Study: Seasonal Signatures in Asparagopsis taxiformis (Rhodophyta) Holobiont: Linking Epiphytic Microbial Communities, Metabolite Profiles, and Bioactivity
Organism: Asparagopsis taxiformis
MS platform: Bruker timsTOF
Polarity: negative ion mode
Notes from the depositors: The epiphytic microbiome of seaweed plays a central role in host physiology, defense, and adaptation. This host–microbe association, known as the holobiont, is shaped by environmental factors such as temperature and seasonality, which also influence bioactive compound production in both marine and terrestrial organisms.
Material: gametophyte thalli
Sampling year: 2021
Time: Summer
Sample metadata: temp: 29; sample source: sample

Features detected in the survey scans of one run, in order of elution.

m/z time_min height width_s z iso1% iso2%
419.1520 14.39 3.0e3 28 - - -
566.4792 14.39 1.5e3 12 - - -
306.1997 14.40 5.1e3 32 - - -
718.3150 14.40 3.0e3 41 - - -
429.2475 14.40 2.0e3 45 - - -
520.3930 14.40 1.8e3 20 - - -
218.8313 14.40 1.8e3 28 - - -
815.5885 14.40 1.6e3 37 - - -
221.1550 14.40 1.2e3 23 - - -
641.5734 14.42 2.2e3 33 - - -
449.2945 14.42 1.9e3 22 - - -
475.3867 14.42 1.8e3 21 - - -
312.2912 14.42 1.8e3 27 - - -
225.1865 14.44 4.5e3 5 - - -
617.4826 14.44 2.6e3 27 1 60 -
307.1961 14.44 2.2e3 27 - - -
701.5938 14.44 1.9e3 34 - - -
367.1634 14.44 1.6e3 22 - - -
467.2870 14.46 5.1e3 34 1 38 -
533.4064 14.46 4.8e3 30 1 47 -
533.3521 14.46 2.6e3 40 1 49 -
793.5108 14.46 1.7e3 17 - - -
621.4370 14.46 1.6e3 25 - - -
216.8333 14.48 1.8e3 25 - - -
365.2857 14.48 1.2e3 17 - - -
375.2939 14.50 3.6e3 26 - - -
409.2650 14.50 2.8e3 39 - - -
213.1861 14.50 2.8e3 8 - - -
677.5501 14.50 2.1e3 34 - - -
687.5787 14.50 1.6e3 18 - - -
170.8449 14.50 1.5e3 20 - - -
331.2877 14.50 1.2e3 13 - - -
519.3908 14.51 4.5e3 22 - - -
390.3123 14.53 3.0e3 34 - - -
510.3644 14.53 2.3e3 30 - - -
297.2439 14.53 1.9e3 17 - - -
453.2711 14.55 3.3e3 28 - - -
100.9337 14.55 3.3e3 41 - - -
511.4731 14.57 1.7e3 16 - - -
587.3398 14.58 1.8e3 26 - - -
287.2227 14.58 1.1e3 6 - - -
511.3598 14.60 2.7e3 34 - - -
567.4639 14.60 2.2e3 19 - - -
690.2838 14.60 2.0e3 21 - - -
678.5517 14.62 1.2e3 17 - - -
172.9581 14.64 2.5e3 44 - - -
240.0795 14.64 1.7e3 25 - - -
239.2018 14.65 5.3e3 7 - - -
869.5413 14.65 3.2e3 20 1 62 -
221.0674 14.67 1.8e3 48 - - -
141.0169 14.69 1.4e3 7 - - -
884.5599 14.73 5.0e3 19 1 31 -
859.5119 14.73 4.0e3 17 1 53 44
327.2910 14.74 1.7e3 28 - - -
757.5102 14.74 1.5e3 15 - - -
136.8918 14.74 1.4e3 13 - - -
823.5359 14.78 5.2e3 22 - - -
845.5184 14.82 2.2e3 19 - - -
156.9211 14.85 1.4e3 8 - - -
